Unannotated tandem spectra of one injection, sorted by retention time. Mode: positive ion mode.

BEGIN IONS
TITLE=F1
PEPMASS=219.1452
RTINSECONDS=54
115.0548 12
132.1004 12
159.0674 4
160.0741 100
161.0775 8
176.0408 5
219.1416 37
END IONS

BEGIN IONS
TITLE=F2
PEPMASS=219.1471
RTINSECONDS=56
115.0564 18
157.0444 18
157.9900 8
158.0591 12
160.0461 10
160.0755 100
161.0695 6
161.0955 10
162.0780 9
167.0742 7
173.1093 8
175.0808 7
176.1158 6
184.0917 8
191.0820 8
194.9405 7
196.9794 6
219.1493 100
END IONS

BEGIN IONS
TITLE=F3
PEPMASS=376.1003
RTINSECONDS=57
75.0448 6
91.0364 6
107.0515 5
136.0604 100
151.0348 15
152.0250 5
158.0128 5
159.1185 6
172.0589 6
186.0193 11
201.0831 9
213.1064 6
233.0026 5
234.0517 5
241.0140 6
254.9187 5
278.0735 5
325.9631 6
343.8288 6
358.1161 7
374.1133 12
376.1025 44
END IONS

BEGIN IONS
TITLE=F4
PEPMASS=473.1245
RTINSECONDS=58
85.0264 4
124.0428 3
131.0680 5
136.0740 3
149.0170 3
152.9841 3
179.0479 3
185.0971 3
229.0913 3
260.9902 4
286.0238 3
321.0078 3
347.0602 3
347.0941 32
348.0992 8
359.0619 3
364.0798 3
389.0780 3
390.0901 3
449.0437 3
471.0779 4
473.1239 100
END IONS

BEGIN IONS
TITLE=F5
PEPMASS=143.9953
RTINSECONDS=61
84.0450 61
102.9696 79
103.9999 58
115.0727 89
122.0178 100
125.9821 45
143.9931 66
END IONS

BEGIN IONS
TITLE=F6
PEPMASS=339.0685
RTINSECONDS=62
95.0475 3
120.0817 10
143.0742 5
149.0493 4
160.0754 4
172.0376 5
176.1150 4
217.0568 4
229.0086 4
235.0920 4
257.0307 4
263.0587 5
263.9955 4
291.9646 6
312.0844 4
317.0773 4
321.0687 4
321.0988 4
322.0334 4
337.1058 38
337.1694 4
339.0668 100
END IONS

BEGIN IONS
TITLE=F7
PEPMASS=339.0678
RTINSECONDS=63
85.0255 10
127.0372 5
163.0789 5
167.0086 4
189.0875 6
207.0118 4
209.0200 4
221.0460 5
224.0893 6
230.0291 6
243.0498 5
262.0119 7
277.0295 5
281.0551 7
291.9842 4
297.1813 6
304.9399 5
319.0735 7
328.6784 6
330.0275 4
337.0936 19
339.0674 100
END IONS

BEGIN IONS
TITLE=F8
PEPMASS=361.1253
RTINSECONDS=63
113.0339 18
113.0520 5
121.0283 11
127.0392 11
151.0379 58
152.0444 6
155.0468 5
181.0954 41
182.0982 7
183.1090 6
197.0774 5
199.1047 100
200.1064 16
220.0543 6
239.0652 55
244.0042 5
257.0693 8
266.9978 5
307.1201 5
314.1381 10
318.0564 6
351.1154 6
END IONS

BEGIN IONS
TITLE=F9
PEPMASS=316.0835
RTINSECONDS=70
95.0479 4
105.0332 19
119.0486 7
122.0249 17
125.0251 5
149.0616 12
153.0536 34
195.0646 100
196.0673 5
201.1234 6
209.0215 4
233.0313 5
END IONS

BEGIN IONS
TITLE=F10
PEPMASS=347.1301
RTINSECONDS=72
123.0430 8
140.0467 7
145.0989 6
151.0411 7
155.0680 6
164.0736 6
167.0668 5
173.9731 5
182.0817 18
183.0617 28
191.1072 5
191.9774 5
207.0619 7
225.0751 44
226.0761 9
227.9916 6
246.0240 5
261.0187 5
328.2610 5
340.9856 5
345.1313 7
347.1310 100
END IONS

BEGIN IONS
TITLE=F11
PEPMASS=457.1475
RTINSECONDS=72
125.0946 9
127.0393 5
130.0992 5
143.1055 10
145.0477 5
147.0473 6
149.0595 6
163.0522 100
164.0603 10
184.0034 5
185.0960 5
221.0441 5
229.1021 5
248.0699 6
261.0289 12
316.1008 5
325.1017 27
415.0478 5
437.0085 7
454.1404 5
455.1134 9
457.1473 5
END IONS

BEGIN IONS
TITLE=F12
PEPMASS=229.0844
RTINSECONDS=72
86.0945 5
115.0886 2
121.0715 2
132.0539 2
157.0961 2
159.0433 4
160.0402 2
161.0578 2
166.0777 2
171.1140 2
175.0359 11
177.1015 2
187.0331 2
187.1115 2
193.1159 2
196.0210 2
199.0580 2
204.9656 4
213.0503 4
214.0582 3
216.0750 4
229.0845 100
END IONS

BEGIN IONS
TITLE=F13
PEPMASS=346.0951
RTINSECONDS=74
107.0494 5
122.0273 19
147.0433 9
151.0426 5
155.0728 12
169.0484 5
173.0833 7
179.0657 5
183.0638 43
211.1147 4
225.0091 5
225.0741 100
225.9767 5
226.0737 6
267.0021 4
285.0307 5
291.0784 4
344.0804 6
END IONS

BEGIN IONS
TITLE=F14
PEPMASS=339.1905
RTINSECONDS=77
144.0806 4
146.0591 28
188.0693 100
189.0729 8
205.0956 97
206.1005 10
337.0535 5
END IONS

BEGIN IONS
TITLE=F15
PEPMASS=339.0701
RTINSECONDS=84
119.0486 13
147.0428 100
148.0481 7
337.0526 56
337.1115 8
337.1440 5
339.0691 10
END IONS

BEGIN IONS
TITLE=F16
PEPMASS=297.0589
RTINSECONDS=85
86.0951 12
105.0327 100
136.0667 11
137.0692 5
149.0541 6
157.1048 6
157.1353 5
177.0499 5
205.0007 5
205.0450 5
205.0859 9
229.0674 7
230.0589 5
255.1163 5
264.0702 5
266.1562 5
270.1298 5
279.0456 9
284.0835 6
295.0655 6
295.1581 19
297.0623 27
END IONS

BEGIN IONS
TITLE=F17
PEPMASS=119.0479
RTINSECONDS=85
91.0520 18
119.0469 100
END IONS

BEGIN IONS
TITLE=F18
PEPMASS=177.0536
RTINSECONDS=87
106.9923 10
107.0796 6
125.0013 7
133.0531 11
134.0269 9
145.0280 48
149.0417 12
149.0963 9
150.0160 20
158.0981 6
159.1124 26
164.0396 9
177.0551 100
END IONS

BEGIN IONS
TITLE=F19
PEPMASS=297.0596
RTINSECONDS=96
95.0493 5
98.9729 7
105.0087 7
105.0331 100
106.0352 7
137.0569 4
163.0370 32
164.0444 6
175.0321 8
207.0559 9
237.0255 5
264.0544 4
273.0598 36
282.0698 7
285.0772 7
295.1290 4
295.1689 6
297.0594 14
END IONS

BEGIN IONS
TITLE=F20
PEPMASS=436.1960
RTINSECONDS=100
127.0378 4
172.0749 12
176.0713 4
202.0843 37
224.1062 12
226.0848 13
256.1323 90
257.1353 12
274.1419 41
275.1435 7
436.1966 100
END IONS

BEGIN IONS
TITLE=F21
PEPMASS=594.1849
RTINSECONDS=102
147.0426 6
175.0381 13
176.0411 8
180.1020 5
207.0636 100
208.0692 15
351.1099 13
369.1184 19
370.1274 7
591.2729 4
594.1863 19
END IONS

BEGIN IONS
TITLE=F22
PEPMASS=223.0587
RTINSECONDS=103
91.0547 5
97.1118 11
104.9852 5
129.0669 5
161.0056 6
163.0392 19
163.0748 5
170.0463 6
178.0462 6
180.0766 5
185.1249 6
188.0955 5
190.0127 7
196.1155 7
201.0417 6
204.1902 9
206.0755 6
208.0339 6
211.0754 14
212.0582 7
221.0709 11
223.0566 100
END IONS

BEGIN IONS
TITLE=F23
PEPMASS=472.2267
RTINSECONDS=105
85.0257 33
104.1065 10
113.0954 14
131.1053 50
132.1087 12
145.0465 27
147.0457 9
161.0612 11
163.0567 46
175.0368 79
176.0425 13
177.0502 21
189.0867 14
207.0638 100
317.0855 13
351.0989 16
456.1831 16
469.1323 29
469.1680 41
470.1317 20
470.1783 35
470.2235 12
END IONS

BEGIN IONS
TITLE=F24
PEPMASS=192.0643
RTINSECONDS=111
81.0672 5
105.0686 8
130.0655 6
131.0418 7
132.0212 5
133.0627 11
149.0966 5
161.0609 17
177.0406 27
178.0438 4
179.0403 6
180.0517 8
190.0608 5
192.0658 100
END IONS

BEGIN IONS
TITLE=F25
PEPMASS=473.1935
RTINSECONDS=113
121.0263 28
127.0392 7
145.0498 5
147.0411 5
148.0765 11
160.0352 4
160.0755 53
161.0770 5
161.1335 7
177.0541 4
191.1177 10
207.0654 4
207.1354 5
222.0770 16
225.0733 4
249.0690 5
265.0731 7
280.0971 13
455.0999 4
471.1113 5
471.1574 4
473.1909 100
END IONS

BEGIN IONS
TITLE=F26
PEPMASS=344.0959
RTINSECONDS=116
116.0506 7
121.0645 4
134.0595 100
135.0599 11
180.0657 4
344.0979 18
END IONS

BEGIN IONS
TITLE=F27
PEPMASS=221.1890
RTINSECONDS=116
81.0676 14
95.0863 11
101.0587 11
107.0810 11
109.0966 33
119.0875 15
121.0486 11
123.0795 12
145.1022 13
146.0495 12
147.1192 40
149.1338 39
151.1098 34
160.1188 24
161.1292 15
162.1412 13
163.1433 18
203.0295 17
203.1761 100
204.0380 11
204.1802 50
221.1909 94
END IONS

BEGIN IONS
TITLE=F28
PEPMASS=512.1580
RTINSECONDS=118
175.0380 9
187.0377 8
229.0849 100
230.0888 16
391.1391 22
392.1389 5
512.1595 8
END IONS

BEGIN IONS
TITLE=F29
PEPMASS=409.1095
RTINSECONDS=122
85.0250 4
97.0263 4
105.0156 7
120.0820 3
145.0475 5
147.1120 3
203.0675 3
209.1557 4
213.0415 6
218.0750 6
227.1604 9
229.0816 6
233.0770 14
243.1065 4
245.0748 4
245.1721 5
250.1372 4
259.0934 3
263.0259 5
390.1943 4
407.0920 7
409.1080 100
END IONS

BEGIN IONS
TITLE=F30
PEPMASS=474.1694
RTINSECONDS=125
125.0136 6
126.0236 9
127.0321 17
147.0438 4
163.0780 8
175.0390 7
181.0847 10
183.0614 11
185.0978 98
186.1022 31
187.0380 10
203.0687 25
207.1321 6
223.0626 13
230.0930 7
371.1075 6
429.1728 4
430.1790 96
431.1797 24
471.1902 4
472.1742 8
474.1665 100
END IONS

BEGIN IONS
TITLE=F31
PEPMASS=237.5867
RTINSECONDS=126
127.0310 29
175.0378 19
186.1051 23
187.0371 7
203.0687 100
204.0704 9
230.0943 42
231.0993 7
END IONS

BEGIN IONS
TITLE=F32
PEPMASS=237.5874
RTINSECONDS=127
127.0314 34
175.0384 21
186.1041 28
187.0375 8
203.0690 100
204.0722 11
230.0943 48
231.0973 6
END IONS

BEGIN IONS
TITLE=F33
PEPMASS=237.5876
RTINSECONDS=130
95.0799 4
127.0314 21
129.0294 7
159.0485 4
175.0400 13
186.1021 13
187.0338 8
189.0915 6
203.0686 100
204.0671 11
211.0737 7
219.1001 18
219.1715 5
221.1024 4
230.0931 51
231.0952 10
236.0830 6
END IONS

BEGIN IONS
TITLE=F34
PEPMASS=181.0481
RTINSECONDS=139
86.0222 9
93.0325 8
97.9695 6
113.9618 4
138.0998 7
153.0546 12
159.9408 5
159.9647 13
163.0694 9
167.0867 7
181.0503 100
END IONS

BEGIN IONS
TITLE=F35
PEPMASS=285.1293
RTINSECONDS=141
97.0252 4
100.9907 3
129.0590 4
159.1154 3
161.0292 3
172.0784 3
175.0765 3
178.9994 3
184.9843 3
203.0677 3
215.0559 3
220.0488 10
227.0976 3
233.0751 4
235.0064 4
236.0461 5
263.0843 5
263.8906 3
265.1841 5
270.1427 5
273.0831 6
285.1292 100
END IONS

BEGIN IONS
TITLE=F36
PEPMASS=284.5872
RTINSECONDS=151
85.0267 34
121.0274 32
127.0367 19
161.0108 25
170.9963 21
179.9366 14
201.0058 16
203.0230 16
205.0853 100
206.0907 28
207.0669 16
212.0270 15
221.0563 83
223.0929 31
230.0600 68
239.0372 18
246.0653 28
255.0713 24
262.0666 17
265.0838 25
274.0858 20
275.0201 20
END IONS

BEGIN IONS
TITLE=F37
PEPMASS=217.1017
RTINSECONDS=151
116.0483 5
121.0637 98
122.0683 10
134.0587 100
135.0629 11
217.1036 9
END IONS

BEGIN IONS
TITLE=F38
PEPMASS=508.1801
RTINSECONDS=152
121.0270 8
127.0374 9
134.0542 8
187.0750 9
188.0676 18
207.1361 12
210.0857 9
223.0956 56
224.0999 15
225.1458 25
242.1172 53
243.1210 9
243.1583 11
245.0786 11
249.1278 8
260.1284 24
385.1460 16
386.1493 13
425.1418 27
471.1970 13
493.1456 8
508.1821 100
END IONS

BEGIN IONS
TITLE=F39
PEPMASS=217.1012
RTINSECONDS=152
103.0510 4
121.0636 100
134.0592 83
135.0634 9
217.1027 16
END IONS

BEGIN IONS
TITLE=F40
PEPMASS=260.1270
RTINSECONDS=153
130.0659 16
159.0658 12
161.0539 10
162.0328 9
188.0701 53
189.0500 15
191.0277 10
202.0841 17
203.0598 9
205.0471 34
210.0862 12
212.0657 14
217.0484 11
226.0636 9
227.0689 33
229.0467 45
242.1167 33
243.0687 13
243.1240 13
244.0718 29
254.9527 11
260.1283 100
END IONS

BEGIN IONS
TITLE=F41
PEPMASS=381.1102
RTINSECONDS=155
133.0990 4
147.1165 5
190.0495 10
202.0483 5
203.1798 15
232.0933 7
260.0900 100
261.0957 13
381.1106 23
END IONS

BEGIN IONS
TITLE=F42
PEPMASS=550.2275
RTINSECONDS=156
105.0324 20
224.1057 100
225.1082 15
242.1169 61
243.1211 7
404.1690 11
END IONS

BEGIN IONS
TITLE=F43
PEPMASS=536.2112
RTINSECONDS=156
105.0320 10
109.0254 6
134.0608 30
175.0387 28
177.0404 6
181.0496 34
182.0555 8
192.0634 18
193.0464 9
199.0729 7
207.0639 23
217.0881 7
224.1040 73
225.1078 9
227.0685 12
242.1168 70
243.1153 13
245.0784 100
246.0889 8
249.1149 8
296.1063 7
369.1218 6
END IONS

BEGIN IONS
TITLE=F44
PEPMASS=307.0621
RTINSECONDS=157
115.0543 27
117.0720 29
131.0493 42
147.0415 17
151.0390 30
158.9888 23
159.0435 18
173.0580 54
175.0383 18
189.0518 65
201.0533 89
203.0326 19
207.0582 26
213.0542 21
215.0706 19
227.0692 41
243.0595 27
261.0540 98
271.0621 21
289.0472 100
305.1774 22
307.0637 78
END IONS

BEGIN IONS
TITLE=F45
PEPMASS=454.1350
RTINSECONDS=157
158.0594 7
176.0690 32
188.0692 100
189.0715 11
206.0808 18
207.0805 5
317.1214 4
454.1312 12
END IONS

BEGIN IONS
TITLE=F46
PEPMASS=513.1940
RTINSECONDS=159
134.0588 45
135.0613 4
137.0577 3
152.0695 3
161.1298 3
175.0366 3
179.0666 3
206.0831 3
207.0671 3
225.1465 3
245.0797 5
296.1141 15
297.1136 5
314.1232 3
327.1331 3
469.2022 15
470.2091 4
492.1849 3
510.1469 2
510.1987 14
511.1983 7
513.1935 100
END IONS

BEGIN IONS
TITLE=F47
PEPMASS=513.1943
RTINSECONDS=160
123.0435 22
134.0581 51
151.0351 30
175.0393 27
176.0686 34
203.0704 25
205.1245 16
206.0786 22
217.0829 16
245.0770 100
246.0841 18
249.0765 18
265.1369 19
285.0760 20
335.1393 16
465.1813 16
467.2495 18
469.1968 21
510.1529 24
511.1588 29
511.1909 22
513.1906 99
END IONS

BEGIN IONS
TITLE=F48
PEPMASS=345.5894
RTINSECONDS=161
105.0314 81
110.9741 21
121.0299 24
181.0873 22
200.9967 21
209.0201 20
219.0129 27
222.1253 29
224.1122 100
225.1114 25
234.0372 28
237.0249 71
242.1232 22
244.9936 22
279.0294 32
280.0631 41
287.0039 26
304.0510 21
317.0335 20
321.0449 28
329.0135 20
333.0923 26
END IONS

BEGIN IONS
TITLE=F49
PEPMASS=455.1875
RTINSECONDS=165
105.0690 10
127.0351 19
174.0479 11
175.0353 11
187.0763 17
190.0561 10
207.0590 10
216.1075 11
229.0020 12
251.0636 11
291.1259 20
313.1454 10
348.7437 13
349.1439 11
351.1551 10
369.1458 42
370.1594 29
371.0631 10
452.1530 16
453.1747 10
453.2290 10
455.1865 100
END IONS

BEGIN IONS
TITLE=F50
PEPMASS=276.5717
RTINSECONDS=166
98.9749 8
119.0476 10
124.9900 11
142.9988 17
147.0430 24
161.0109 11
175.0376 59
176.0418 8
179.0213 11
185.0135 7
202.9951 6
203.0208 41
207.0637 100
208.0679 9
213.0431 6
221.0317 24
222.0461 25
231.0501 10
245.0334 8
256.0608 32
263.0410 6
265.0642 15
END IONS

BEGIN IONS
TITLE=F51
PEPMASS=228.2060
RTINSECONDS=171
107.0861 19
117.0751 22
128.9526 19
131.0482 24
156.1369 31
158.0474 14
159.0472 19
174.0530 14
175.0376 85
179.0303 14
183.0747 14
183.1496 100
186.9543 23
187.0291 32
189.0535 26
201.0616 24
203.9752 23
208.0708 19
213.0528 66
214.0586 14
216.0843 14
228.2028 39
END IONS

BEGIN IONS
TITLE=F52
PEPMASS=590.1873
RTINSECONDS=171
175.0377 18
207.0585 47
208.0649 8
220.1182 5
222.0753 100
223.0784 11
384.1295 9
590.1880 54
END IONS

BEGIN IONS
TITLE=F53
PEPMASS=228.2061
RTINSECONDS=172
98.9752 22
131.0466 35
145.0697 25
155.0728 21
156.1364 33
156.9751 22
158.0696 17
159.0383 12
159.1129 30
163.1073 13
167.9941 23
173.0597 55
175.0412 37
181.0889 26
183.1499 100
187.0737 43
189.0545 26
201.0500 22
213.0548 21
214.0674 31
226.0565 15
228.2022 50
END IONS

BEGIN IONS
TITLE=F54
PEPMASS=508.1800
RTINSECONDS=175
127.0415 8
134.0561 6
147.0454 7
175.0398 6
188.0687 23
189.0751 7
200.0723 15
203.0688 9
203.1755 10
207.0654 27
208.0679 6
215.0752 9
221.1891 7
240.1020 8
242.1176 100
243.1137 9
244.0947 16
245.0828 16
260.1260 42
261.0749 20
365.1224 8
508.1801 73
END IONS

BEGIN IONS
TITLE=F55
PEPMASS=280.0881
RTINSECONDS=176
97.0268 7
98.9783 8
121.0654 8
130.0332 7
145.0208 8
161.0308 7
162.9875 6
163.0482 6
176.0828 15
178.0117 9
205.0406 8
206.0931 6
209.0469 9
216.0593 7
228.0658 7
237.0287 13
239.2089 7
242.9936 6
255.0609 7
256.0890 7
258.0789 8
280.0873 100
END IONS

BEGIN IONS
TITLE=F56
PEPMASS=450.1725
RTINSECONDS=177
113.0201 15
206.0797 7
288.1195 80
289.1232 13
450.1736 100
END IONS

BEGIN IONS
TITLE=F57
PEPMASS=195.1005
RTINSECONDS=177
103.0536 5
107.0463 47
109.1020 7
117.0678 6
121.0864 8
125.0602 8
135.0402 8
135.0778 27
145.0774 9
151.0401 12
163.0762 36
164.0839 9
170.0358 10
180.0771 10
195.1021 100
END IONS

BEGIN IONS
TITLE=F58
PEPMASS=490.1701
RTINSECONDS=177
105.0323 43
127.0339 5
137.0953 7
161.0940 6
161.1295 7
165.0511 5
165.0903 11
175.0384 4
183.0641 23
189.0882 6
207.0652 8
207.0981 9
224.1059 100
225.1102 20
231.1006 4
242.0781 6
242.1171 28
243.1200 10
266.1335 7
337.1002 5
END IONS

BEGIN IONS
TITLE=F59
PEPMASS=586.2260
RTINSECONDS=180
147.0430 5
174.0908 5
175.0372 16
177.0505 5
187.1085 5
200.1057 6
205.1195 6
207.0644 38
208.0668 6
218.1165 35
219.1244 5
222.0750 6
380.1679 86
381.1715 21
583.2379 4
586.2274 100
END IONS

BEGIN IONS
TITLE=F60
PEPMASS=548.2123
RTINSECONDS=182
105.0325 17
207.0633 5
224.1055 100
225.1091 13
242.1162 60
243.1197 12
545.1226 6
548.2141 5
END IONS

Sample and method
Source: Citrus sinensis
MS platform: maXis 4G
Preparation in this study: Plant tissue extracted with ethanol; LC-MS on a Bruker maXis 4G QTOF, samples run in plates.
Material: Roots
Strain: Temple
Hlb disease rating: 3
Genotype: rootstock: Cleopatra Mandarin
Dataset: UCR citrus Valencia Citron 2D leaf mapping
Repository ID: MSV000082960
